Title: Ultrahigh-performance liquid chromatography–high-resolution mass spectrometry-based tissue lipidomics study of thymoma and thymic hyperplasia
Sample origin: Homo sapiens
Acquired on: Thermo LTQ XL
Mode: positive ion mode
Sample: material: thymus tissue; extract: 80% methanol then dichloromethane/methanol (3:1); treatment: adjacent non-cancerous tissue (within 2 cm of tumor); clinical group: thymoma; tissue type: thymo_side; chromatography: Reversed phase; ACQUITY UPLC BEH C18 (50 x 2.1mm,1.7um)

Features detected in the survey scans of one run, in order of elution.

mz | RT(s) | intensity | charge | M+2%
294.981 | 332 | 7.4e3 | - | -
677.557 | 332 | 6.9e3 | - | -
260.221 | 332 | 3.5e3 | - | -
116.081 | 332 | 3.4e3 | - | -
384.346 | 333 | 5.4e4 | 1 | -
267.982 | 333 | 2.5e4 | - | -
265.008 | 333 | 1.7e4 | - | -
134.986 | 333 | 1.0e4 | - | -
272.937 | 333 | 7.9e3 | - | -
196.786 | 333 | 7.8e3 | - | -
223.148 | 333 | 7.8e3 | - | -
122.080 | 333 | 7.2e3 | - | -
356.939 | 333 | 7.1e3 | - | -
194.117 | 333 | 5.7e3 | - | -
325.219 | 333 | 5.0e3 | - | -
398.986 | 333 | 4.9e3 | - | -
384.934 | 334 | 2.3e4 | - | -
238.094 | 334 | 9.5e3 | - | -
283.018 | 334 | 9.2e3 | - | -
224.956 | 334 | 6.3e3 | - | -
766.534 | 334 | 5.5e3 | 1 | -
305.078 | 334 | 4.9e3 | - | -
318.942 | 334 | 4.8e3 | - | -
359.370 | 334 | 4.5e3 | - | -
159.149 | 334 | 4.4e3 | - | -
504.970 | 334 | 4.3e3 | - | -
623.606 | 334 | 4.2e3 | - | -
191.085 | 334 | 3.9e3 | - | -
115.122 | 335 | 5.8e4 | - | -
338.341 | 335 | 2.4e4 | 1 | -
802.592 | 335 | 1.5e4 | 1 | -
406.915 | 335 | 5.9e3 | - | -
198.673 | 335 | 4.8e3 | - | -
494.563 | 335 | 4.3e3 | - | -
316.963 | 335 | 3.8e3 | - | -
259.965 | 335 | 3.6e3 | - | -
355.367 | 335 | 3.5e3 | - | -
378.999 | 336 | 1.1e4 | - | -
194.060 | 336 | 5.6e3 | - | -
307.054 | 336 | 4.2e3 | - | -
265.195 | 336 | 3.6e3 | - | -
940.585 | 336 | 3.4e3 | 1 | -
490.918 | 336 | 3.3e3 | - | -
221.060 | 337 | 1.4e4 | - | -
654.564 | 337 | 4.8e3 | - | -
402.392 | 337 | 3.9e3 | - | -
827.660 | 338 | 6.4e3 | 1 | -
151.061 | 338 | 3.4e3 | - | -
113.107 | 339 | 7.5e4 | - | -
703.572 | 339 | 4.3e3 | - | -
430.407 | 340 | 1.1e4 | - | -
460.267 | 340 | 9.1e3 | 1 | -
122.096 | 340 | 8.4e3 | - | -
470.418 | 340 | 6.0e3 | - | -
832.581 | 340 | 5.4e3 | - | -
502.314 | 340 | 4.2e3 | - | -
780.552 | 341 | 5.3e4 | 1 | 11
738.503 | 341 | 3.5e3 | 1 | -
113.107 | 342 | 7.3e4 | - | -
784.546 | 342 | 9.8e3 | 1 | -
572.486 | 344 | 1.1e4 | - | -
600.590 | 344 | 4.8e3 | 1 | -
104.106 | 345 | 2.5e4 | - | -
386.377 | 345 | 6.8e3 | 1 | -
544.455 | 346 | 2.1e4 | 1 | -
876.557 | 346 | 2.1e4 | 1 | 14
466.532 | 347 | 7.8e3 | 1 | -
240.180 | 347 | 7.6e3 | - | -
131.117 | 347 | 3.7e3 | - | -
721.582 | 348 | 5.1e3 | 1 | -
902.571 | 349 | 5.2e3 | 1 | -
158.117 | 349 | 4.0e3 | - | -
628.491 | 350 | 8.6e3 | 1 | -
556.563 | 350 | 8.2e3 | 1 | -
113.107 | 352 | 7.1e4 | - | -
145.169 | 354 | 7.3e4 | 1 | -
156.149 | 355 | 4.0e3 | - | -
541.551 | 356 | 3.1e4 | 1 | 94
196.786 | 356 | 8.3e3 | - | -
541.471 | 356 | 4.0e3 | - | -
640.564 | 356 | 3.4e3 | 1 | -
198.662 | 356 | 3.3e3 | - | -
541.516 | 357 | 2.6e4 | 1 | -
541.562 | 357 | 1.2e4 | 1 | -
642.506 | 357 | 5.4e3 | 1 | -
429.204 | 357 | 3.9e3 | - | -
764.518 | 358 | 1.0e4 | 1 | -
135.135 | 358 | 8.8e3 | - | -
273.493 | 358 | 5.8e3 | - | -
198.673 | 358 | 5.2e3 | - | -
135.386 | 358 | 4.3e3 | - | -
768.551 | 358 | 3.5e3 | - | -
540.570 | 359 | 2.7e4 | 1 | 13
540.495 | 359 | 2.6e4 | 1 | -
196.781 | 359 | 9.3e3 | - | -
540.645 | 359 | 3.8e3 | - | -
540.597 | 360 | 1.1e4 | 1 | -
540.471 | 360 | 1.1e4 | - | -
541.509 | 360 | 1.1e4 | - | -
540.483 | 360 | 9.8e3 | - | -
540.628 | 360 | 5.6e3 | - | -
540.422 | 360 | 5.2e3 | - | -
540.650 | 360 | 4.1e3 | - | -
566.548 | 361 | 1.8e4 | 1 | -
540.592 | 361 | 1.1e4 | 1 | -
826.592 | 361 | 5.7e3 | - | -
794.678 | 361 | 3.5e3 | - | -
540.435 | 362 | 4.8e3 | - | -
524.502 | 362 | 4.5e3 | - | -
151.061 | 362 | 4.2e3 | - | -
175.163 | 363 | 6.1e3 | - | -
198.675 | 363 | 5.0e3 | - | -
113.107 | 365 | 6.7e4 | - | -
652.445 | 365 | 3.4e3 | - | -
536.180 | 366 | 1.8e4 | 1 | 34
536.143 | 366 | 1.4e4 | - | -
538.138 | 366 | 4.4e3 | - | -
541.156 | 367 | 5.7e3 | - | -
564.194 | 368 | 3.2e4 | 1 | 16
719.566 | 368 | 1.1e4 | 1 | -
537.145 | 368 | 1.0e4 | 1 | -
196.788 | 368 | 8.0e3 | - | -
538.143 | 368 | 6.5e3 | - | -
632.605 | 368 | 4.2e3 | - | -
134.043 | 368 | 3.3e3 | - | -
113.107 | 370 | 7.2e4 | - | -
540.158 | 370 | 3.0e4 | - | -
536.202 | 370 | 6.1e3 | 1 | 34
283.299 | 371 | 2.4e4 | 1 | -
241.252 | 371 | 1.9e4 | 1 | -
631.493 | 371 | 5.4e3 | 1 | -
273.493 | 371 | 4.6e3 | - | -
139.049 | 373 | 5.0e3 | - | -
198.676 | 373 | 4.3e3 | - | -
537.146 | 374 | 3.6e3 | - | -
540.165 | 376 | 9.0e3 | 1 | -
266.284 | 376 | 6.0e3 | - | -
680.580 | 376 | 3.7e3 | 1 | -
544.454 | 377 | 2.2e4 | 1 | -
536.186 | 377 | 6.8e3 | - | -
572.486 | 378 | 4.8e4 | 1 | 4
744.551 | 378 | 1.5e4 | 1 | 13
740.519 | 378 | 1.0e4 | 1 | 10
686.553 | 380 | 3.9e3 | - | -
714.503 | 380 | 3.4e3 | - | -
556.527 | 381 | 6.3e3 | 1 | -
171.149 | 382 | 4.3e4 | - | -
760.198 | 382 | 1.9e4 | 1 | 43
196.782 | 382 | 5.8e3 | - | -
100.111 | 383 | 2.3e4 | - | -
660.637 | 383 | 1.6e4 | - | -
576.548 | 383 | 1.3e4 | 1 | -
809.571 | 383 | 3.7e3 | - | -
832.582 | 386 | 2.3e4 | 1 | -
582.507 | 386 | 1.3e4 | 1 | -
554.475 | 386 | 5.0e3 | 1 | -
128.070 | 386 | 4.5e3 | - | -
858.596 | 386 | 4.3e3 | 1 | -
770.567 | 386 | 3.7e3 | 1 | -
522.595 | 387 | 8.9e3 | 1 | -
661.640 | 387 | 6.6e3 | - | -
642.506 | 387 | 4.5e3 | 1 | -
436.341 | 389 | 7.4e4 | - | -
115.122 | 389 | 5.7e4 | - | -
111.091 | 389 | 5.4e4 | - | -
324.216 | 389 | 3.6e4 | 1 | -
808.583 | 389 | 7.3e3 | - | -
772.197 | 389 | 4.0e3 | - | -
464.372 | 389 | 4.0e3 | - | -
103.122 | 390 | 1.4e4 | - | -
196.788 | 391 | 5.1e3 | - | -
658.621 | 391 | 4.2e3 | - | -
555.543 | 392 | 4.1e3 | 1 | -
510.486 | 393 | 1.5e4 | 1 | -
552.496 | 396 | 3.7e3 | 1 | -
703.534 | 397 | 6.7e3 | - | -
716.052 | 398 | 7.1e3 | - | -
841.521 | 398 | 4.9e3 | - | -
773.535 | 399 | 3.7e4 | 1 | 10
788.229 | 399 | 5.0e3 | - | -
715.550 | 399 | 4.9e3 | - | -
704.514 | 399 | 4.5e3 | - | -
198.667 | 399 | 3.7e3 | - | -
725.553 | 400 | 2.0e4 | 1 | 7
907.514 | 400 | 6.5e3 | - | -
175.896 | 400 | 5.8e3 | - | -
703.648 | 401 | 5.1e3 | - | -
703.491 | 401 | 4.3e3 | 1 | -
703.670 | 402 | 4.7e3 | - | -
704.523 | 402 | 3.3e3 | - | -
612.590 | 403 | 1.3e4 | 1 | 30
703.619 | 403 | 6.6e3 | - | -
862.622 | 404 | 3.4e4 | 1 | 11
581.559 | 405 | 1.9e4 | 1 | 9
536.502 | 407 | 6.9e4 | 1 | 3
682.574 | 407 | 6.7e3 | 1 | -
700.232 | 409 | 7.0e3 | 1 | 37
782.515 | 409 | 6.1e3 | 1 | -
735.559 | 409 | 3.6e3 | - | -
782.528 | 410 | 1.1e4 | 1 | -
